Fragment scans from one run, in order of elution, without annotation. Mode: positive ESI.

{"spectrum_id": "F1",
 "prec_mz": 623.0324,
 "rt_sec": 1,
 "mz_array": [289.9310,331.9449,351.9514,393.9644,413.9712,415.9663,455.9836,457.9810,475.9905,477.9855,540.0044,541.0054,558.0152,623.0316],
 "intensity_array": [9,13,9,25,14,15,22,7,25,40,100,12,33,98]}

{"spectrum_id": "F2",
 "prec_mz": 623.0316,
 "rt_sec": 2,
 "mz_array": [289.9321,331.9445,351.9512,393.9645,413.9717,415.9666,455.9825,457.9801,475.9898,477.9854,540.0043,541.0049,558.0159,623.0313],
 "intensity_array": [6,11,10,22,14,13,18,6,20,35,88,10,29,100]}

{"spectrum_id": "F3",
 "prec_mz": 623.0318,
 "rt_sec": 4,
 "mz_array": [289.9317,331.9442,351.9515,393.9645,413.9713,415.9672,455.9828,457.9788,475.9903,477.9857,540.0042,541.0074,558.0157,623.0322],
 "intensity_array": [7,11,9,22,12,14,18,6,22,34,91,9,27,100]}

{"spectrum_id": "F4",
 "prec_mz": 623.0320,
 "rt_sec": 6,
 "mz_array": [289.9306,331.9444,351.9529,393.9641,413.9714,415.9675,455.9840,457.9792,475.9909,477.9856,540.0045,541.0068,558.0154,623.0317],
 "intensity_array": [6,11,8,19,12,12,17,6,20,35,93,11,29,100]}

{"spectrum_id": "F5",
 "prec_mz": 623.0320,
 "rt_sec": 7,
 "mz_array": [289.9323,331.9444,351.9515,393.9638,413.9709,415.9677,455.9837,457.9805,475.9901,477.9854,540.0040,541.0066,558.0146,623.0318],
 "intensity_array": [7,11,8,21,12,12,19,5,21,36,94,10,29,100]}

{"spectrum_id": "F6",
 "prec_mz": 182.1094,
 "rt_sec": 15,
 "mz_array": [74.0640,81.0123,94.0353,121.0622,122.0442,137.0852,140.0567,180.0815,182.1096],
 "intensity_array": [10,100,7,6,25,5,5,5,26]}

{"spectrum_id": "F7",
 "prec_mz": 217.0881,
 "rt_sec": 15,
 "mz_array": [85.0326,92.8699,108.0530,122.0332,134.8296,136.8288,146.0457,151.9123,159.0726,186.0936,198.1095,200.0892,215.1137,217.0880],
 "intensity_array": [6,12,46,8,9,6,7,5,5,8,6,10,8,100]}

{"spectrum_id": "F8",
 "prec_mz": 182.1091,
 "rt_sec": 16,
 "mz_array": [81.0126,97.9382,98.8680,100.8653,102.8638,108.0523,120.0543,122.0443,122.0651,135.9774,136.0539,139.9002,141.8986,182.1089],
 "intensity_array": [100,10,35,16,6,5,5,18,4,7,10,16,10,13]}

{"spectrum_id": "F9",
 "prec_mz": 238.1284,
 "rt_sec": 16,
 "mz_array": [133.0399,134.0451,135.0196,135.0558,136.0271,147.0808,148.0529,151.0523,152.0557,161.0380,163.0778,178.1024,179.1062,193.0669],
 "intensity_array": [19,4,6,5,6,4,4,100,7,7,12,37,4,5]}

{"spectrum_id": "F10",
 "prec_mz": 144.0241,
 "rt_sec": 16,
 "mz_array": [80.0182,84.9787,98.9970,100.8650,111.9939,113.0018,114.0042,114.9980,126.0121,127.0151,144.0243],
 "intensity_array": [2,2,4,2,37,100,8,3,25,3,24]}

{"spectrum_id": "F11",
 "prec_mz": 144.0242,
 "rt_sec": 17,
 "mz_array": [70.9610,84.9792,97.9765,98.9975,111.9938,113.0018,114.0053,126.0117,144.0240],
 "intensity_array": [2,2,2,4,35,100,9,23,21]}

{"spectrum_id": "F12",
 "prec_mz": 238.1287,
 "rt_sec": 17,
 "mz_array": [121.0383,133.0399,134.0451,135.0194,135.0554,136.0276,147.0808,148.0526,151.0525,152.0556,161.0376,163.0776,165.0697,178.1028],
 "intensity_array": [4,15,3,7,6,6,4,5,100,8,7,14,4,36]}

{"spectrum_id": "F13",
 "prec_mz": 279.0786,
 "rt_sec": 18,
 "mz_array": [92.0193,95.0308,108.0164,109.0195,122.0448,123.0524,124.0610,125.0634,155.9890,186.0139,204.0260,205.0278,213.0967,279.0783],
 "intensity_array": [24,4,60,4,9,3,100,6,45,28,54,3,20,12]}

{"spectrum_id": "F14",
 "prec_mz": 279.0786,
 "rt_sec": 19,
 "mz_array": [92.0191,95.0302,108.0163,109.0197,122.0452,123.0530,124.0609,125.0637,155.9892,186.0139,204.0260,205.0282,213.0968,279.0780],
 "intensity_array": [27,5,63,4,9,4,100,7,39,26,47,5,20,10]}

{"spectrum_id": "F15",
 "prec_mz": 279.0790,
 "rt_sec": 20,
 "mz_array": [92.0189,95.0308,105.0411,108.0165,122.0444,123.0535,124.0610,125.0454,125.0637,155.9886,186.0136,204.0266,213.0973,279.0782],
 "intensity_array": [33,6,8,68,9,7,100,6,8,48,25,47,24,10]}

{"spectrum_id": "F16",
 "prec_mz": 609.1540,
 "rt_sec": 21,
 "mz_array": [193.0656,211.9802,250.0356,348.0774,350.0954,382.0873,420.1394,421.1432,422.1383,549.1369,609.1541],
 "intensity_array": [4,7,6,9,6,9,100,23,7,5,63]}

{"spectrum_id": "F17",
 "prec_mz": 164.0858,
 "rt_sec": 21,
 "mz_array": [77.0053,79.0221,91.0240,95.0192,102.8628,103.0251,105.0174,105.0412,106.0451,122.0700,124.0608],
 "intensity_array": [3,15,3,5,3,19,3,100,12,2,2]}

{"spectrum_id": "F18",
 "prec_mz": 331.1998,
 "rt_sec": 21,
 "mz_array": [95.0550,105.0411,109.0375,116.0241,134.0699,135.0526,140.0835,159.9478,162.0686,164.0544,184.0597,260.0939,329.1812,331.1996],
 "intensity_array": [6,12,6,9,16,6,6,8,13,6,6,7,37,100]}

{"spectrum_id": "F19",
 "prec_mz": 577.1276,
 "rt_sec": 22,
 "mz_array": [278.0331,376.0750,378.0900,406.1241,407.0255,448.1360,449.1395,450.1359,461.0755,505.0672,507.0773,533.1376,534.1415,577.1270],
 "intensity_array": [8,9,3,2,3,61,13,4,3,4,2,7,2,100]}

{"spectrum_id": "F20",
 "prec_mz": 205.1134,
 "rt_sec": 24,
 "mz_array": [79.0217,105.0416,106.0361,107.0438,119.8913,120.0545,121.0621,122.0682,134.0715,135.0786,144.0216,148.0892],
 "intensity_array": [3,4,7,4,3,6,100,12,26,4,2,5]}

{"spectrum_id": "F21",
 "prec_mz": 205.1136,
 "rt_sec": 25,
 "mz_array": [106.0375,107.0436,117.0455,120.0538,121.0624,122.0340,122.0672,132.0547,134.0721,135.0765,143.0600,148.0885],
 "intensity_array": [9,5,2,5,100,3,10,3,20,3,2,5]}

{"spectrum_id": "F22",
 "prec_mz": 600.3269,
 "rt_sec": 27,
 "mz_array": [134.0734,135.0435,136.0492,148.0893,150.0686,151.0720,172.1132,186.1294,200.1112,210.0985,224.1127,347.2264,377.1997,391.2165],
 "intensity_array": [4,4,3,12,100,11,12,14,4,3,12,4,12,7]}

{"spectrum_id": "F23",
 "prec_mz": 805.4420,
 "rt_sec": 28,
 "mz_array": [134.0714,156.1159,178.1024,214.1270,242.1241,373.2036,377.2356,401.2003,402.2906,403.2174,404.2198,405.2303,419.2499,582.3163],
 "intensity_array": [100,42,30,16,19,30,19,17,47,78,22,37,17,23]}

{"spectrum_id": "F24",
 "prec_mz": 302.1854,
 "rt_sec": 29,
 "mz_array": [84.0125,95.0558,98.0299,102.0267,105.0407,112.0850,123.0548,140.0830,154.1008,158.0943,172.1121,173.1185,242.1606,243.1626],
 "intensity_array": [11,27,9,14,7,12,18,100,12,24,35,6,47,7]}

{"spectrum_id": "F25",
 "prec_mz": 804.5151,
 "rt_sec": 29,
 "mz_array": [134.0721,135.0752,156.1152,214.1269,242.1241,373.2041,401.1988,402.2902,403.2183,403.2943,404.2186,405.2297,518.2798,582.3201],
 "intensity_array": [100,14,43,24,25,22,18,57,82,29,18,23,18,15]}

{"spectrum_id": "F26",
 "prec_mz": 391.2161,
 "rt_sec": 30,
 "mz_array": [72.0478,91.0227,105.0394,135.0458,148.0528,149.0001,150.0021,150.0681,151.0718,186.1300,207.0821,215.0630,233.0932,335.1752],
 "intensity_array": [12,4,5,9,3,25,4,100,9,32,6,4,5,4]}

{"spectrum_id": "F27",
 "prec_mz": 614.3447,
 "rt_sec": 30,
 "mz_array": [148.0886,150.0683,151.0717,186.1298,187.1335,214.1264,224.1122,391.2163,392.2193],
 "intensity_array": [2,100,9,25,2,6,4,21,5]}

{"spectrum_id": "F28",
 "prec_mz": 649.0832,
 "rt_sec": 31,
 "mz_array": [211.9825,366.0455,388.1122,400.0547,424.0907,425.0936,426.0870,427.0907,553.0807,613.1045,614.1061,615.1036,616.1038,649.0807],
 "intensity_array": [7,3,3,3,100,19,28,5,5,86,26,33,6,24]}

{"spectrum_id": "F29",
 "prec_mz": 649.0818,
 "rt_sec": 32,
 "mz_array": [211.9810,366.0439,388.1101,400.0540,424.0903,425.0937,426.0881,427.0907,553.0790,613.1051,614.1066,615.1028,616.1025,649.0834],
 "intensity_array": [6,3,5,5,100,23,35,6,7,74,26,33,5,23]}

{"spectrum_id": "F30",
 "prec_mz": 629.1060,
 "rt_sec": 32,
 "mz_array": [171.9854,182.0069,189.9975,196.0245,200.0194,201.0218,211.9821,214.0365,250.0374,404.1444,438.1063,439.1102,440.1046,627.1205],
 "intensity_array": [20,40,46,74,100,11,17,62,10,46,95,21,35,65]}

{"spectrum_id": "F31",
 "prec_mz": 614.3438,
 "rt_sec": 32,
 "mz_array": [148.0877,150.0682,151.0715,186.1296,187.1324,214.1250,224.1119,391.2158,392.2203],
 "intensity_array": [5,100,9,20,2,6,8,21,5]}

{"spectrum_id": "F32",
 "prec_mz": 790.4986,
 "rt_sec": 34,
 "mz_array": [134.0719,156.1160,157.1202,200.1099,228.1074,389.1998,390.2029,402.2898,403.2971,460.2397,486.2573,504.2692,505.2706,772.4857],
 "intensity_array": [100,41,6,16,17,76,16,57,10,9,5,18,7,7]}

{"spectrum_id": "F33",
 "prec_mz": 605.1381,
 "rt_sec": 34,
 "mz_array": [107.0591,150.0169,155.9889,171.9847,174.0028,178.0120,189.9981,196.0237,200.0198,210.0407,211.0473,214.0357,228.0530,229.0565],
 "intensity_array": [10,5,7,21,7,13,46,54,9,100,13,78,50,9]}

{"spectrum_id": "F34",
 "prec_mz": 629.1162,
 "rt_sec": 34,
 "mz_array": [171.9823,189.9973,196.0249,200.0201,211.9810,214.0340,250.0372,404.1429,438.1081,439.1123,440.0987,441.1062,627.1204,629.1237],
 "intensity_array": [8,16,45,48,12,25,14,41,100,28,49,11,69,37]}

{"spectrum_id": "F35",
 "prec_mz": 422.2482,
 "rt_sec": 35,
 "mz_array": [85.0572,86.0639,100.0826,114.1007,115.1046,121.0745,140.0839,147.0941,160.1116,200.0177,422.2468],
 "intensity_array": [4,2,4,100,11,2,2,2,5,3,15]}

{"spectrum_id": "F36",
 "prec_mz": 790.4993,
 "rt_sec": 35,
 "mz_array": [134.0722,156.1167,200.1098,228.1059,287.2203,389.1996,390.2029,402.2902,403.2978,460.2382,486.2579,504.2633,729.9316,772.4919],
 "intensity_array": [100,55,17,21,9,90,25,69,15,11,8,23,10,9]}

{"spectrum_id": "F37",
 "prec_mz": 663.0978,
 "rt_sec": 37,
 "mz_array": [211.9818,250.0370,366.0451,400.0534,438.1061,439.1092,440.1039,441.1061,567.0983,627.1208,628.1241,629.1187,630.1226,663.0984],
 "intensity_array": [9,5,3,7,100,21,32,6,7,81,28,33,7,24]}

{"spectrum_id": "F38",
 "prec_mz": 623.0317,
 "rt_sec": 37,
 "mz_array": [289.9323,331.9446,351.9508,393.9641,413.9704,415.9670,455.9828,457.9798,475.9897,477.9856,540.0040,541.0051,558.0153,623.0314],
 "intensity_array": [5,10,6,18,12,12,16,4,18,34,86,9,27,100]}

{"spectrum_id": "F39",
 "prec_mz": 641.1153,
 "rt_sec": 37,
 "mz_array": [153.9733,155.9896,171.9854,174.0014,178.0123,189.9980,196.0244,207.0163,210.0409,211.0439,214.0362,215.0388,228.0531,229.0554],
 "intensity_array": [4,7,20,7,11,50,34,5,100,11,65,7,49,6]}

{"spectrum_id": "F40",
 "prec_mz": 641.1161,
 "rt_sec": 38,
 "mz_array": [155.9894,171.9856,174.0017,178.0123,189.9978,196.0243,200.0201,207.0164,210.0410,211.0442,214.0363,215.0389,228.0528,229.0569],
 "intensity_array": [7,20,7,12,46,38,6,5,100,11,67,6,45,5]}

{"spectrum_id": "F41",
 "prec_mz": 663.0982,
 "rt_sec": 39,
 "mz_array": [211.9818,250.0363,400.0523,402.1292,438.1064,439.1097,440.1039,441.1063,567.0979,627.1216,628.1234,629.1193,630.1216,663.0977],
 "intensity_array": [9,5,7,3,100,21,31,7,6,84,29,37,8,25]}

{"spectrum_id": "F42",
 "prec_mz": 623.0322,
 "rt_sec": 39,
 "mz_array": [331.9442,351.9516,393.9634,413.9705,415.9672,455.9828,475.9903,477.9856,540.0037,541.0056,558.0158,583.0745,584.0797,623.0319],
 "intensity_array": [9,6,18,10,11,15,18,29,84,8,27,7,8,100]}

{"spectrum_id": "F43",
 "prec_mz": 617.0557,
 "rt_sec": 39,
 "mz_array": [393.9636,452.0862,453.0899,454.0836,455.9830,475.9903,477.9852,540.0043,558.0153,581.0780,582.0809,583.0759,584.0776,617.0554],
 "intensity_array": [6,25,5,8,6,6,10,27,9,100,26,38,6,8]}

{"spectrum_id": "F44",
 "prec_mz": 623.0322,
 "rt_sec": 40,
 "mz_array": [331.9439,351.9513,393.9641,413.9708,415.9675,455.9837,475.9897,477.9857,540.0038,541.0074,558.0161,583.0764,584.0778,623.0322],
 "intensity_array": [12,8,21,13,12,17,19,34,91,10,30,7,7,100]}

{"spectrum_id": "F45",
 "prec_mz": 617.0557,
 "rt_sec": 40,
 "mz_array": [331.9439,393.9632,452.0871,454.0842,455.9825,475.9907,477.9871,540.0043,558.0164,581.0775,582.0812,583.0753,584.0788,617.0539],
 "intensity_array": [5,6,24,8,8,8,14,37,13,100,28,37,8,6]}

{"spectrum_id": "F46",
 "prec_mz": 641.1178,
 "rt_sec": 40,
 "mz_array": [107.0578,150.0154,171.9846,178.0126,182.0075,189.9973,196.0245,200.0187,210.0412,211.0447,214.0362,228.0528,229.0552,452.1234],
 "intensity_array": [7,8,24,20,11,53,40,19,100,15,76,60,7,16]}

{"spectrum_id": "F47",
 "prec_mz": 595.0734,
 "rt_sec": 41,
 "mz_array": [107.0574,171.9857,182.0072,189.9990,200.0196,201.0225,207.0161,224.0210,312.9840,353.0177,371.0288,372.0313,561.1322,595.0805],
 "intensity_array": [7,41,44,12,100,7,7,12,7,48,41,9,15,13]}

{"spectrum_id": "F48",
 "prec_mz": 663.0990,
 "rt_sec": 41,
 "mz_array": [211.9819,250.0341,400.0527,438.1050,439.1106,440.1012,441.1055,567.0955,622.0226,627.1185,628.1212,629.1216,630.1312,663.0954],
 "intensity_array": [15,8,11,100,14,28,8,7,6,76,29,47,7,22]}

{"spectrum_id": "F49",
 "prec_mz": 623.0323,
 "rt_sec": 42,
 "mz_array": [289.9320,331.9437,351.9517,393.9641,413.9713,415.9672,455.9835,457.9773,475.9899,477.9850,540.0038,541.0065,558.0146,623.0314],
 "intensity_array": [7,11,8,21,13,13,19,5,22,37,94,11,30,100]}

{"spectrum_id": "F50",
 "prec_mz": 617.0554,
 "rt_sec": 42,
 "mz_array": [331.9449,393.9644,413.9696,415.9666,452.0856,454.0829,455.9834,475.9911,477.9862,540.0038,558.0155,581.0773,582.0792,583.0746],
 "intensity_array": [10,17,13,10,23,11,16,21,27,86,27,100,28,39]}

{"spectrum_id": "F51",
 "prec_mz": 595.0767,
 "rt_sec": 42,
 "mz_array": [171.9859,182.0068,189.9984,200.0196,224.0194,278.0326,353.0179,371.0282,432.1396,466.1026,467.1087,468.1011,561.1306,592.3364],
 "intensity_array": [49,46,12,100,13,15,36,36,24,95,16,29,30,13]}

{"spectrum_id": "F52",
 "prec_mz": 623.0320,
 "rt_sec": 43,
 "mz_array": [289.9315,331.9445,351.9516,393.9638,413.9719,415.9677,455.9835,457.9787,475.9900,477.9862,540.0043,541.0065,558.0156,623.0324],
 "intensity_array": [6,10,8,21,11,12,19,5,18,34,89,9,28,100]}

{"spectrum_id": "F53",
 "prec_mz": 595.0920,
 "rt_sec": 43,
 "mz_array": [171.9862,182.0058,200.0180,278.0340,371.0273,394.0430,432.1397,466.1023,467.1061,468.1009,561.1342,562.1351,592.3391,595.0931],
 "intensity_array": [10,6,11,8,7,7,13,54,16,22,21,6,14,100]}

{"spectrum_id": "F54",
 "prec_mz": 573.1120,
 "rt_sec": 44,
 "mz_array": [109.0745,153.9730,171.9855,172.9874,178.0113,189.9995,196.0240,214.0369,215.0375,238.0353,312.9849,367.0337,368.0353,385.0457],
 "intensity_array": [6,5,35,7,8,7,29,100,7,14,8,34,5,29]}

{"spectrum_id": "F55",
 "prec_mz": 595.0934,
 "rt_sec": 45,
 "mz_array": [214.0351,278.0311,394.0412,407.0306,432.1418,466.1036,467.1068,468.1046,469.1054,523.0313,561.1240,562.1382,592.3365,595.0926],
 "intensity_array": [8,10,14,5,6,43,12,16,4,5,7,5,10,100]}

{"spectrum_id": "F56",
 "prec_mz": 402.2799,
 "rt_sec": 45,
 "mz_array": [72.0464,74.8997,114.1005,115.1042,115.9325,131.0606,133.9445,134.0713,143.0624,156.1170,157.1178,160.1115,164.9611,402.2787],
 "intensity_array": [4,4,100,9,19,4,15,4,3,11,3,10,3,16]}

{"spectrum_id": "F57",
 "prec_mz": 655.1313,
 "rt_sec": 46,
 "mz_array": [107.0574,170.0065,171.9853,178.0124,188.0188,189.9979,196.0240,197.0265,214.0362,215.0396,224.0580,225.0599,242.0701,243.0746],
 "intensity_array": [6,11,21,8,10,52,77,9,88,8,100,11,60,8]}

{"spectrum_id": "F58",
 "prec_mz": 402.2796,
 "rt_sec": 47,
 "mz_array": [114.1006,115.1038,115.9327,133.9449,151.9596,156.1153,160.1115,164.9638,247.9186,331.9493,373.9545,393.9620,400.2748,402.2806],
 "intensity_array": [100,7,32,17,3,13,17,4,4,4,4,8,6,29]}

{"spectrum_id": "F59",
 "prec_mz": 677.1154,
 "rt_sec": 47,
 "mz_array": [211.9837,264.0508,400.0500,452.1228,453.1264,454.1194,455.1245,581.1148,641.1369,642.1391,643.1333,644.1406,645.1403,677.1136],
 "intensity_array": [6,4,5,90,21,24,5,7,100,31,34,6,4,23]}

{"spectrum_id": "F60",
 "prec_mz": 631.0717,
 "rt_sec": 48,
 "mz_array": [214.0353,385.0468,394.0449,466.1029,467.1066,468.0997,551.1052,595.0935,596.0958,597.0911,598.0941,631.0704],
 "intensity_array": [2,3,3,24,5,8,2,100,31,41,9,8]}

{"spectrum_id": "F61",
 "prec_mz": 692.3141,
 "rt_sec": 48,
 "mz_array": [134.0721,188.0872,222.0962,232.0811,233.0845,250.0943,300.1260,308.1200,387.1761,461.2173,462.2207],
 "intensity_array": [9,6,3,100,16,2,2,3,3,12,3]}

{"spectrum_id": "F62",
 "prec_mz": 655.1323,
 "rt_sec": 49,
 "mz_array": [170.0060,171.9858,178.0118,188.0187,189.9983,196.0240,197.0273,214.0363,215.0394,224.0579,225.0605,242.0700,243.0719,414.0452],
 "intensity_array": [10,14,13,12,45,72,7,75,12,100,12,58,6,6]}

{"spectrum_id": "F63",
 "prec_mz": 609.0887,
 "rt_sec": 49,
 "mz_array": [107.0579,171.9854,178.0120,189.9975,196.0241,214.0364,215.0394,238.0383,312.9840,367.0336,368.0369,385.0453,386.0487,609.0871],
 "intensity_array": [6,38,6,10,44,100,10,14,9,46,9,47,8,8]}

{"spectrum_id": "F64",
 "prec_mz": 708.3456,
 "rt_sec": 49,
 "mz_array": [121.0384,142.0625,164.0853,165.0906,192.0841,248.1136,249.1181,276.1109,277.1137,320.1329,389.2001,390.2046,580.3014,581.3062],
 "intensity_array": [3,6,29,4,4,94,12,100,18,4,76,19,8,6]}

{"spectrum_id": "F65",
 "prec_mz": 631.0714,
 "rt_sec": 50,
 "mz_array": [278.0333,394.0430,466.1021,467.1059,468.0999,523.0341,595.0939,596.0967,597.0911,598.0944,599.0897,631.0708],
 "intensity_array": [2,4,26,6,8,2,100,29,36,7,2,7]}

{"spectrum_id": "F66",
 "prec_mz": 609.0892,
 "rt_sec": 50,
 "mz_array": [107.0569,153.9734,171.9856,189.9975,196.0244,214.0364,215.0394,238.0385,312.9847,367.0335,368.0358,385.0453,386.0477,609.0884],
 "intensity_array": [7,6,41,7,44,100,10,14,9,46,8,43,9,6]}

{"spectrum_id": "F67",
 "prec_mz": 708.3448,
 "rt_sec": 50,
 "mz_array": [164.0854,165.0903,192.0851,220.0809,248.1140,249.1172,276.1109,277.1136,320.1347,389.2007,390.2029,391.2075,580.2991,581.3049],
 "intensity_array": [33,4,3,3,98,10,100,14,4,80,20,3,10,4]}

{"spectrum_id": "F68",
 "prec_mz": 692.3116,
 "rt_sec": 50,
 "mz_array": [134.0714,188.0881,222.0951,232.0814,233.0836,250.0961,282.1135,308.1168,387.1812,398.2375,461.2174,462.2196,539.0010,595.0983],
 "intensity_array": [11,8,2,100,13,3,2,5,4,5,10,5,2,5]}

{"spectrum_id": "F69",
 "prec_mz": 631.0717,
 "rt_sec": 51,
 "mz_array": [214.0361,278.0342,394.0422,466.1026,467.1065,468.1005,523.0350,551.1012,595.0941,596.0967,597.0919,598.0959,631.0709],
 "intensity_array": [3,3,4,27,6,8,2,2,100,30,38,8,7]}

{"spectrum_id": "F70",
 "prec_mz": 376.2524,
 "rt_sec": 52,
 "mz_array": [125.0440,126.0292,209.1112,210.1124,218.1114,219.0978,275.1622,292.1905,293.1753,294.1778,302.1764,303.1772,358.2405,376.2524],
 "intensity_array": [4,3,17,3,6,2,10,28,13,4,38,6,3,100]}

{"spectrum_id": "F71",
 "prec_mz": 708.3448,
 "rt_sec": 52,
 "mz_array": [121.0379,142.0638,164.0849,165.0898,248.1137,249.1190,276.1100,277.1112,320.1344,389.2008,390.2037,398.2316,580.2989,581.3054],
 "intensity_array": [4,5,33,5,90,14,100,19,4,74,15,4,11,5]}

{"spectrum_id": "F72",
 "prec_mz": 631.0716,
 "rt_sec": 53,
 "mz_array": [214.0371,278.0343,394.0435,466.1021,467.1074,468.1001,523.0300,551.1052,595.0934,596.0970,597.0916,598.0958,599.0912,631.0702],
 "intensity_array": [2,2,5,33,6,10,3,3,100,28,41,8,2,6]}

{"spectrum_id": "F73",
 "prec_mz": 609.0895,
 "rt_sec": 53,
 "mz_array": [107.0573,153.9716,171.9858,178.0118,189.9969,196.0238,214.0362,215.0371,238.0396,312.9844,367.0329,368.0349,385.0457,386.0468],
 "intensity_array": [7,6,35,6,9,47,100,9,15,9,35,6,32,8]}

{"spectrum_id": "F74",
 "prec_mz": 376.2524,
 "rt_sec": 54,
 "mz_array": [130.9754,166.1045,209.1098,210.1155,218.1103,275.1610,292.1912,293.1750,294.1768,302.1772,303.1787,311.1757,358.2386,376.2529],
 "intensity_array": [2,2,9,2,4,5,15,18,2,21,5,3,4,100]}

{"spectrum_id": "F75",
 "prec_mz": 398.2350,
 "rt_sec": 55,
 "mz_array": [114.0639,115.9323,116.9489,130.9800,131.9510,133.9446,134.0718,151.9587,247.9177,333.9363,353.9505,393.9662,396.2708,398.2346],
 "intensity_array": [3,15,3,3,3,15,15,5,3,3,3,2,3,100]}

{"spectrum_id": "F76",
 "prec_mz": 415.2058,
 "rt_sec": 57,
 "mz_array": [91.0247,107.0573,117.0427,119.0592,120.0630,133.0409,135.0563],
 "intensity_array": [3,11,3,100,10,3,12]}

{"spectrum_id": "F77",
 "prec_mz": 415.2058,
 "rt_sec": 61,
 "mz_array": [91.0229,93.0399,107.0576,114.1024,117.0433,119.0587,120.0626,133.0403,135.0566,136.0599,346.2276],
 "intensity_array": [4,3,12,4,3,100,11,4,8,5,3]}

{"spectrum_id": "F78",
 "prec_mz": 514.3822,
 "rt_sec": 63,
 "mz_array": [86.0653,100.0828,142.0991,143.1021,156.1160,186.1276,200.1466,201.1501,214.1275,228.1439,229.1466,230.1466],
 "intensity_array": [51,21,30,3,14,3,100,12,3,90,15,2]}

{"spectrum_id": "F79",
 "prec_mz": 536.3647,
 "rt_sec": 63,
 "mz_array": [142.0990,155.0462,168.0781,182.0598,200.1455,228.1430,250.1283,254.1221,268.1384,381.2316,395.2449,422.2932,533.3276,536.3645],
 "intensity_array": [9,36,33,7,7,7,40,6,34,9,21,11,7,100]}

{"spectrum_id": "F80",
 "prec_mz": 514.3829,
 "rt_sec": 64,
 "mz_array": [86.0652,87.0692,100.0827,142.0994,156.1159,185.1359,200.1466,201.1497,214.1266,214.1631,228.1439,229.1465,242.1601,287.2206],
 "intensity_array": [54,4,37,20,15,5,85,10,7,12,100,10,14,4]}

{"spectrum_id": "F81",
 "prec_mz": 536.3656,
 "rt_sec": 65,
 "mz_array": [142.0988,154.0600,155.0459,168.0784,228.1438,250.1278,254.1229,268.1389,381.2289,395.2449,422.2938,533.3267,534.3370,536.3648],
 "intensity_array": [9,7,32,24,6,33,9,36,11,19,9,23,13,100]}

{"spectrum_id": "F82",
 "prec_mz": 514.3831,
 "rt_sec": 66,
 "mz_array": [86.0652,100.0829,101.0870,142.0994,156.1157,157.1195,200.1461,201.1488,214.1638,215.1662,228.1436,229.1468,242.1602,243.1634],
 "intensity_array": [50,83,8,33,17,5,98,12,67,9,100,14,42,8]}

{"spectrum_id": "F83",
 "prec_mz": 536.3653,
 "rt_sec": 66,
 "mz_array": [142.0991,154.0602,155.0457,168.0778,250.1266,264.1439,268.1393,282.1541,381.2289,395.2455,422.2925,533.3311,534.3386,536.3645],
 "intensity_array": [9,10,33,15,29,14,29,13,11,18,8,10,8,100]}

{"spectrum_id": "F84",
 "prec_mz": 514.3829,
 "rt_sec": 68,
 "mz_array": [86.0657,100.0833,101.0899,123.0544,142.0983,156.1179,185.1318,200.1469,214.1636,215.1684,228.1430,229.1467,242.1611,243.1665],
 "intensity_array": [27,100,11,7,25,18,4,49,75,12,67,10,67,10]}

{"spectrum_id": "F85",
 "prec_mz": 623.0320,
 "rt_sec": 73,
 "mz_array": [289.9312,331.9443,351.9517,393.9642,413.9706,415.9659,455.9825,457.9792,475.9896,477.9855,540.0040,541.0072,558.0147,623.0319],
 "intensity_array": [6,10,8,20,13,12,19,5,19,35,90,11,29,100]}

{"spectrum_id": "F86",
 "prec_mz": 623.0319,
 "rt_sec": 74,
 "mz_array": [289.9317,331.9439,351.9514,393.9642,413.9717,415.9669,455.9824,457.9790,475.9905,477.9859,540.0049,541.0064,558.0154,623.0317],
 "intensity_array": [7,11,9,21,12,12,18,5,21,37,92,10,31,100]}

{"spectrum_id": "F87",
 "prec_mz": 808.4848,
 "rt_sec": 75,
 "mz_array": [134.0714,419.2490,544.3072,562.3240,563.3221,580.3382,659.3864,677.3889,696.3984,755.4516,788.4984,790.4683,806.5057,808.4882],
 "intensity_array": [3,2,3,11,2,3,2,6,2,2,2,3,3,100]}

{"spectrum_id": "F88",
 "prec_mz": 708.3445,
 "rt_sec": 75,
 "mz_array": [99.0150,164.0853,165.0902,262.1318,290.1269,291.1342,349.1678,389.2030,403.2141,404.2210,622.0282],
 "intensity_array": [19,100,8,15,79,13,2,2,13,5,3]}

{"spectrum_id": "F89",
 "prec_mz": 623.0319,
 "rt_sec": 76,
 "mz_array": [289.9311,331.9442,351.9519,393.9640,413.9713,415.9673,455.9824,457.9786,475.9896,477.9858,540.0044,541.0069,558.0151,623.0314],
 "intensity_array": [6,10,8,21,13,13,19,6,19,35,90,10,29,100]}

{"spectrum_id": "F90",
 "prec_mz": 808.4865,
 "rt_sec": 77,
 "mz_array": [134.0701,419.2490,518.3370,544.3107,562.3244,563.3240,580.3321,677.3860,695.4012,764.4515,790.4851,791.4639,806.5013,808.4856],
 "intensity_array": [3,2,3,4,7,3,4,4,7,2,4,3,3,100]}

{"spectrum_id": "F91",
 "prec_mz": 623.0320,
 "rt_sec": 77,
 "mz_array": [289.9317,331.9447,351.9512,393.9645,413.9708,415.9673,455.9832,457.9795,475.9903,477.9856,540.0043,541.0079,558.0154,623.0316],
 "intensity_array": [6,11,8,21,13,14,17,6,20,36,88,11,30,100]}

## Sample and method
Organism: Lyngbya sp.
MS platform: impact HD
Sample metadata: material: cyanobacterial biomass; shrimp association: shrimp; latitude and longitude as deposited: 4.27 S, 152.34 E; extract: dichloromethane-methanol (2:1); setting: Papua New Guinea
Study: Moorena bouillonii extracts
